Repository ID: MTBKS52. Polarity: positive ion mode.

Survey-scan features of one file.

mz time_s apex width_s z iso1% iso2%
591.565 974 2.7e1 4 - - -
510.498 974 2.7e1 4 - - -
562.370 974 2.6e1 4 - - -
273.173 974 1.9e1 12 - - -
540.361 975 2.6e1 6 - - -
537.876 975 2.4e1 3 - - -
496.493 975 2.3e1 12 - - -
561.515 975 2.1e1 5 - - -
594.601 975 6.4e1 57 1 50 -
634.633 975 5.4e1 10 - - -
610.627 975 4.1e1 5 1 38 -
652.692 975 2.6e1 5 - - -
570.473 975 2.5e1 13 - - -
535.510 975 2.0e1 11 - - -
654.223 976 5.0e1 4 - - -
636.646 976 4.7e1 12 - - -
143.962 976 4.7e1 12 - - -
664.088 976 3.5e1 3 - - -
602.569 976 3.3e1 3 - - -
600.546 976 3.0e1 7 - - -
539.532 976 2.6e1 14 - - -
706.094 976 1.7e1 3 - - -
241.079 976 6.9e1 3 - - -
554.565 976 4.7e1 5 - - -
297.088 976 3.7e1 3 - - -
560.514 976 3.3e1 8 - - -
645.618 976 3.0e1 7 - - -
658.639 977 2.6e1 4 - - -
614.567 977 2.5e1 6 - - -
526.435 977 2.0e1 9 - - -
568.586 977 5.3e1 6 - - -
619.598 977 3.2e1 6 - - -
443.336 977 2.9e1 5 - - -
518.355 977 2.0e1 7 - - -
102.129 977 1.7e1 27 - - -
596.618 978 4.5e1 7 - - -
610.635 978 2.9e1 7 - - -
445.316 978 2.6e1 3 - - -
484.491 978 2.0e1 3 - - -
531.382 978 1.7e1 5 - - -
